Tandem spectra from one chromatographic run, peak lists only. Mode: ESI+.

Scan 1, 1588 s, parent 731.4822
# VERY STRONG (>50%)
309.2795
# STRONG (15-50%)
310.2836; 729.4896; 731.4810
# MEDIUM (4-15%)
95.0857
# WEAK (<4%)
69.0699; 81.0696; 83.0853; 109.1015

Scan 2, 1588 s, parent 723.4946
# VERY STRONG (>50%)
723.4944
# WEAK (<4%)
283.2638; 284.2672; 309.2799; 310.2827; 721.5121

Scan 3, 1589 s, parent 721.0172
# VERY STRONG (>50%)
283.2630; 309.2793
# STRONG (15-50%)
284.2658; 721.0165
# MEDIUM (4-15%)
310.2823; 705.4966; 718.4760; 719.4830

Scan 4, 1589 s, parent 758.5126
# VERY STRONG (>50%)
723.4943; 723.9967; 758.5157
# STRONG (15-50%)
724.4977
# MEDIUM (4-15%)
309.2789; 724.9980
# WEAK (<4%)
226.9523; 756.0399

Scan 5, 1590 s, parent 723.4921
# VERY STRONG (>50%)
723.4939
# WEAK (<4%)
283.2636; 284.2674; 309.2789; 310.2831; 721.5071

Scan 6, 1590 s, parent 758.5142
# VERY STRONG (>50%)
758.5148
# STRONG (15-50%)
723.4929; 723.9950
# MEDIUM (4-15%)
724.4957
# WEAK (<4%)
309.2786; 724.9978

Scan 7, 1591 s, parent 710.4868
# VERY STRONG (>50%)
710.4856
# MEDIUM (4-15%)
226.9523; 283.2645; 309.2787; 708.4965

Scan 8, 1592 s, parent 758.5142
# VERY STRONG (>50%)
758.5153
# MEDIUM (4-15%)
309.2784; 723.4954; 723.9959
# WEAK (<4%)
310.2830; 724.4949; 724.9985; 756.5397

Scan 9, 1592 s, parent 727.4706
# VERY STRONG (>50%)
724.9980
# STRONG (15-50%)
724.4988; 725.4962
# MEDIUM (4-15%)
226.9529; 725.2349; 725.7383

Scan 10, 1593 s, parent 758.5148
# VERY STRONG (>50%)
758.5149
# MEDIUM (4-15%)
309.2789
# WEAK (<4%)
226.9523; 310.2833; 723.4937; 723.9954; 724.4984; 756.5372

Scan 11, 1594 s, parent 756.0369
# VERY STRONG (>50%)
309.2796
# STRONG (15-50%)
310.2834; 723.4941
# MEDIUM (4-15%)
83.0860; 226.9506; 723.9963; 724.5009; 736.7450; 756.0371

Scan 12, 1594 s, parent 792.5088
# VERY STRONG (>50%)
758.5159; 759.0165
# STRONG (15-50%)
759.5197
# MEDIUM (4-15%)
727.4811; 760.0223; 760.5225; 790.0794; 790.5779
# WEAK (<4%)
723.4943

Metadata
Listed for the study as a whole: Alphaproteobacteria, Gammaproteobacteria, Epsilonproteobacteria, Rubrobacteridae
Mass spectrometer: maXis
Material: bacterial cells
Method: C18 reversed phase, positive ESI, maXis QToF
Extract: acetone extract of biomass
Dataset: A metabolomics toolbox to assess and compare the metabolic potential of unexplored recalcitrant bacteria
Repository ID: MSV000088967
